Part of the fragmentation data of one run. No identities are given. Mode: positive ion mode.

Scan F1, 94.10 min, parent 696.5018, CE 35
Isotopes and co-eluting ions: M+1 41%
peak_mz	Int.
233.080	14
243.115	13
342.807	20
351.660	14
363.185	9
381.292	36
396.480	64
407.271	8
408.469	15
443.542	19
450.533	9
461.198	15
478.889	15
485.303	25
545.738	9
547.914	14
557.467	49
563.217	29
606.792	13
607.823	9
625.590	35
629.341	93
637.327	10
640.654	10
643.556	22
649.425	37
661.133	5
664.185	46
664.910	100
665.579	61
669.296	9
678.491	85
679.572	15

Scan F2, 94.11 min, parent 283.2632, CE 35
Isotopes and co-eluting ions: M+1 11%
peak_mz	Int.
95.056	12
100.989	9
121.062	4
122.897	7
150.932	5
163.038	6
165.030	4
168.996	5
177.148	9
205.150	4
213.210	4
225.015	21
247.204	39
265.157	100

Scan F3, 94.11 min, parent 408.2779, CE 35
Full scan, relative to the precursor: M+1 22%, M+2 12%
peak_mz	Int.
165.057	9
173.029	4
175.075	5
183.188	11
186.984	5
191.123	4
214.874	4
217.082	14
223.218	10
225.244	5
251.215	15
265.169	7
281.345	9
291.279	4
294.194	9
299.222	12
303.728	3
308.180	3
312.997	5
314.108	6
336.919	6
341.304	7
356.975	4
359.001	46
363.252	14
365.291	5
367.176	11
373.113	4
376.986	11
388.123	28
389.272	15
390.360	100
391.130	6

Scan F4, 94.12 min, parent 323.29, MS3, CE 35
peak_mz	Int.
130.946	48
147.055	19
152.852	99
157.164	34
167.409	23
168.850	59
169.462	16
182.925	100
204.851	18
223.099	43
245.515	13
247.269	49
281.150	46
287.348	33
305.520	42

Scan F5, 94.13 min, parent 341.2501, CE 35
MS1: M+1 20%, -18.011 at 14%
peak_mz	Int.
169.017	6
172.999	4
210.889	7
295.280	4
305.357	10
322.741	4
323.346	100

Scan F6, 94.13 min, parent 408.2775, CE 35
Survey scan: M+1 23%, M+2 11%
peak_mz	Int.
152.816	3
163.061	5
170.930	5
173.134	7
211.209	11
243.752	8
245.115	4
263.125	11
264.948	14
273.218	3
287.006	11
341.295	24
355.145	11
359.004	27
366.219	9
367.200	9
373.246	9
376.903	8
390.421	100
391.107	7
393.338	9

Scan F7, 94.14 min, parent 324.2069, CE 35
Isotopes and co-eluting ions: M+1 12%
peak_mz	Int.
211.980	3
268.130	100

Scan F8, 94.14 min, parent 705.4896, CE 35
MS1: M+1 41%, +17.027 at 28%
peak_mz	Int.
319.195	19
353.335	55
409.338	100
427.351	9
547.611	5
568.950	10
579.569	15
589.790	8
603.627	20
687.910	33

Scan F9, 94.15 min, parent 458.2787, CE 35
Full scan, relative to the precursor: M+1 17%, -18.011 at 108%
peak_mz	Int.
145.032	6
172.791	14
212.822	8
226.899	10
233.260	9
272.310	7
281.175	5
285.263	13
297.255	6
328.040	20
342.286	11
351.663	8
358.234	5
364.252	10
365.184	14
366.351	7
368.829	9
370.969	9
376.927	10
384.245	17
390.164	6
393.440	6
398.264	16
405.194	8
408.984	16
409.729	20
411.095	10
412.471	11
414.693	24
422.428	16
423.390	21
426.115	5
428.939	6
439.385	19
440.159	100
441.275	10

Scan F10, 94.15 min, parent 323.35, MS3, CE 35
peak_mz	Int.
121.473	17
128.699	4
153.170	9
155.044	12
157.013	4
167.219	3
168.988	38
171.236	4
179.121	7
183.131	19
193.304	11
205.292	12
236.097	3
237.060	3
243.138	3
245.283	13
247.270	40
259.284	11
295.427	19
305.342	100

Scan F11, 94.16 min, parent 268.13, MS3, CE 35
peak_mz	Int.
184.071	4
212.041	100
252.184	7

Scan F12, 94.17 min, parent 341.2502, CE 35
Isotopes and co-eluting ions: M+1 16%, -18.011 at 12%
peak_mz	Int.
120.958	4
158.954	6
169.030	3
172.992	8
193.062	4
245.249	4
299.222	5
305.226	5
323.340	100

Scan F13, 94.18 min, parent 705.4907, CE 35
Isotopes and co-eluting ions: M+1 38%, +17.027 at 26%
peak_mz	Int.
211.147	3
293.356	5
318.985	3
353.296	100
363.419	6
375.403	7
408.684	8
409.412	85
410.385	7
419.234	5
439.457	6
453.476	4
533.277	5
540.950	5
543.242	7
547.375	7
576.336	4
591.263	4
593.056	3
605.026	8
605.629	8
668.369	5
677.306	7
687.622	19

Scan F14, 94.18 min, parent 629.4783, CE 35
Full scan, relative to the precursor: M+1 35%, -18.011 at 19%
peak_mz	Int.
369.287	3
421.454	3
457.514	3
515.498	22
519.496	4
529.663	6
537.504	6
555.547	6
583.458	4
593.478	3
611.498	100
612.359	19

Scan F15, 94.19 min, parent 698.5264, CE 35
peak_mz	Int.
248.928	37
269.143	24
323.135	63
325.064	36
336.976	21
353.124	72
371.399	48
409.137	21
499.675	33
543.653	67
546.953	31
560.581	51
561.653	50
578.466	28
588.174	54
601.570	12
611.671	33
615.518	61
626.110	16
644.609	36
651.131	59
654.460	39
655.238	52
664.932	100
683.365	94

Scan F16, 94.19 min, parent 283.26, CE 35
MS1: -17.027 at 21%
peak_mz	Int.
95.053	8
96.885	4
100.945	3
109.045	5
120.998	5
135.071	9
137.127	4
149.183	6
151.080	5
165.078	7
169.208	3
177.104	4
191.163	5
225.148	11
237.173	3
239.154	7
247.216	40
265.174	100

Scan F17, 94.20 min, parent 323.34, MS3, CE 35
peak_mz	Int.
92.735	3
109.114	4
121.058	4
130.958	9
133.291	7
135.228	14
140.927	3
143.195	5
152.954	5
155.058	17
163.031	9
165.327	4
168.957	21
170.981	6
183.084	14
185.125	7
197.042	9
209.437	3
215.131	4
217.053	5
245.146	13
247.358	19
269.508	5
287.533	4
295.199	14
303.337	12
305.379	100
313.149	5

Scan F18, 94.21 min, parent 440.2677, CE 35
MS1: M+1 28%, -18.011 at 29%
peak_mz	Int.
138.954	17
147.166	3
175.092	10
211.202	6
229.140	10
247.005	8
264.151	31
277.164	22
295.165	4
297.306	8
308.315	7
311.083	6
338.891	10
351.126	20
353.327	33
360.061	7
373.028	5
385.987	8
387.124	17
389.150	5
396.315	17
397.028	6
398.116	8
404.979	4
422.263	100
423.169	17
436.481	13

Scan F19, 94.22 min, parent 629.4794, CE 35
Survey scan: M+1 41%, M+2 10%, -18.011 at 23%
peak_mz	Int.
277.319	4
369.345	3
385.406	4
401.180	3
508.237	4
513.368	4
515.566	14
519.464	4
529.493	4
537.508	7
551.238	4
555.493	4
557.440	3
573.758	4
575.565	4
593.419	6
610.935	13
611.641	100
612.653	6

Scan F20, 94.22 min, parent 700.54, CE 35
peak_mz	Int.
269.112	13
315.368	9
353.418	16
373.216	22
388.345	17
389.259	11
391.351	21
395.166	7
405.448	6
409.189	20
410.121	9
420.292	7
431.113	6
517.606	8
532.308	13
543.442	30
551.625	6
561.490	13
563.652	8
575.840	6
577.679	7
587.664	20
600.769	27
601.376	13
612.098	8
613.457	17
615.226	10
616.701	20
629.576	14
640.399	18
650.260	7
653.638	7
665.247	16
679.701	29
682.502	37
683.382	100

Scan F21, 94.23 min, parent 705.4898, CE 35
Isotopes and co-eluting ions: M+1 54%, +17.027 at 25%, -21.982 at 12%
peak_mz	Int.
226.028	5
297.290	4
353.314	100
375.290	17
391.325	4
409.318	95
410.178	5
426.814	3
451.707	4
522.516	3
605.545	8
606.481	5
607.478	5
637.295	4
643.502	4
644.967	7
670.619	4
687.803	20

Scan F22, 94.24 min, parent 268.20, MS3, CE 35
peak_mz	Int.
212.153	100
252.268	6

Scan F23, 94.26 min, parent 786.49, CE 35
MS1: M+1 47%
peak_mz	Int.
303.301	5
351.281	4
527.393	4
546.287	8
627.516	6
628.393	14
629.236	8
645.673	5
646.467	8
668.543	57
669.510	100
725.179	5
726.591	5
750.510	11
751.598	30
768.288	20
769.464	55

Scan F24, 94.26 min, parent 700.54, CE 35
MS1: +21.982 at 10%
peak_mz	Int.
284.789	17
309.010	47
313.207	31
315.378	18
335.275	19
369.361	9
375.049	14
389.457	17
390.365	9
399.874	9
405.085	20
407.470	26
454.869	8
573.474	12
574.697	13
575.909	9
576.614	28
599.656	12
600.262	8
601.365	38
603.431	10
613.698	9
614.572	11
615.649	31
627.721	14
628.858	16
630.425	8
637.266	14
651.070	20
654.243	24
655.360	14
657.365	21
668.963	25
670.733	10
683.025	100
683.695	29

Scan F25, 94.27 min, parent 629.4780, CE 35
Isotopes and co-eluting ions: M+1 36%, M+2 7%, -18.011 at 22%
peak_mz	Int.
515.304	9
537.410	4
555.519	8
593.477	12
611.506	100
612.418	8

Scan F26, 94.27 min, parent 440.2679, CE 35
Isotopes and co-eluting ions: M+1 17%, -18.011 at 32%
peak_mz	Int.
139.093	8
145.042	7
162.087	8
194.998	25
257.237	36
277.150	34
295.315	29
343.352	9
345.928	9
348.089	20
352.103	19
355.966	11
357.152	17
366.322	5
373.350	10
385.979	8
391.276	9
395.343	10
404.993	18
411.389	7
421.094	26
421.771	100
423.156	38
425.065	10

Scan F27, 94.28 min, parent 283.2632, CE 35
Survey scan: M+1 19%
peak_mz	Int.
96.980	6
100.955	4
107.098	3
109.138	4
114.878	4
121.076	4
122.981	3
135.131	8
137.066	7
149.073	10
163.027	6
165.133	9
171.111	3
177.029	5
183.020	6
185.051	4
191.135	6
213.155	5
225.192	18
227.009	3
239.172	6
247.257	66
265.190	100

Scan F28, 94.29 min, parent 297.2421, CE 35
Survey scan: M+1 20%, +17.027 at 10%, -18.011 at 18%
peak_mz	Int.
197.028	3
239.070	7
261.200	4
279.162	100

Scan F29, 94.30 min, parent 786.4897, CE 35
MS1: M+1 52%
peak_mz	Int.
449.441	7
465.048	4
532.230	4
628.567	14
646.617	14
668.668	28
669.521	100
726.478	6
751.004	5
751.675	24
768.407	12
769.555	49

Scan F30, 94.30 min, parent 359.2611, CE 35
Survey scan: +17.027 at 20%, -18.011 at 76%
peak_mz	Int.
163.058	10
251.241	31
312.083	6
323.197	13
341.165	100

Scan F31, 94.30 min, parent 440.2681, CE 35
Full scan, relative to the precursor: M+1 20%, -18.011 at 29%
peak_mz	Int.
149.114	22
204.956	19
211.259	33
221.071	27
333.310	11
339.406	19
353.313	10
366.998	17
369.241	8
374.903	5
386.755	29
404.745	29
422.259	100
423.328	37

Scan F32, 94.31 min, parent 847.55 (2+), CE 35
peak_mz	Int.
334.325	5
491.361	9
501.820	10
536.698	7
575.518	6
606.634	44
607.607	22
646.016	45
647.103	23
689.584	30
695.519	6
704.583	9
706.750	17
707.585	32
710.498	5
714.582	37
715.690	9
725.171	17
728.191	20
729.490	41
743.702	16
746.317	96
747.303	9
761.061	18
765.256	6
792.803	15
806.465	9
810.661	36
811.651	19
812.531	6
828.573	80
829.651	100
1343.746	11
1386.144	6
1617.098	6
1693.823	6

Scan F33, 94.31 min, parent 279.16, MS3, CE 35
peak_mz	Int.
94.994	13
96.974	7
109.031	6
120.726	4
123.153	6
133.088	17
137.131	18
139.281	4
141.085	10
145.002	5
146.957	6
149.059	5
155.126	8
159.136	5
161.726	4
167.136	13
168.913	16
172.988	8
177.069	5
178.976	6
181.204	5
183.035	13
187.244	5
192.481	4
203.195	39
209.294	4
219.251	8
221.151	98
223.415	12
233.353	5
235.913	4
237.248	57
243.275	49
261.308	100

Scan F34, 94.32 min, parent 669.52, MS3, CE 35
peak_mz	Int.
221.256	13
276.362	8
277.140	8
319.381	9
352.259	10
366.475	7
374.255	11
375.270	24
392.346	82
393.250	31
427.399	13
444.304	5
553.379	7
571.668	100
589.495	47
652.053	4

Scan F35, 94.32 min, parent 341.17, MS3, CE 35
peak_mz	Int.
107.158	10
109.279	4
120.758	5
131.145	16
137.214	5
147.055	3
159.016	37
173.068	42
177.216	9
186.926	16
189.191	4
205.204	11
229.218	3
231.159	4
233.190	72
235.184	7
245.390	10
247.209	14
251.155	100
257.185	9
259.058	3
287.302	8
302.876	9
323.366	33

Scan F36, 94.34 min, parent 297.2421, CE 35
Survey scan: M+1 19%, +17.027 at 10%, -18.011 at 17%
peak_mz	Int.
139.101	3
196.926	4
239.223	6
279.215	100

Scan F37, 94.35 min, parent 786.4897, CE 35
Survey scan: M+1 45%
peak_mz	Int.
411.227	10
492.164	10
506.519	13
545.434	16
546.407	16
576.786	8
595.122	11
602.370	3
627.704	23
628.549	5
646.569	8
647.203	6
651.796	6
668.618	54
669.437	100
725.281	4
726.661	9
743.235	22
751.357	88
768.261	29
769.376	64

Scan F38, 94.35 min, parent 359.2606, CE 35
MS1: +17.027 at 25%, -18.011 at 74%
peak_mz	Int.
251.188	41
251.797	4
265.202	9
315.321	4
341.332	100

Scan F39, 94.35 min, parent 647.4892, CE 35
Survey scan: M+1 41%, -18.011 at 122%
peak_mz	Int.
369.372	5
424.213	4
517.669	9
519.390	3
529.670	4
547.649	3
573.581	7
611.533	26
629.568	100

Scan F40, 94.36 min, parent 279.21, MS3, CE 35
peak_mz	Int.
90.994	4
92.806	6
94.956	9
97.095	3
109.074	14
120.921	4
123.020	5
132.937	7
137.103	9
147.186	6
151.470	6
153.006	8
159.234	5
161.055	12
163.009	5
165.129	6
167.026	13
168.803	12
173.112	7
181.170	3
183.018	38
187.151	4
191.141	9
203.175	55
219.244	4
221.186	61
223.091	8
235.533	6
237.198	22
243.230	20
261.215	100

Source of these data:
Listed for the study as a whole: food metagenome, blank sample
Instrument: LTQ-FT (Thermo Fisher Scientific)
Run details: organism: food metagenome; food: Tofu
Title: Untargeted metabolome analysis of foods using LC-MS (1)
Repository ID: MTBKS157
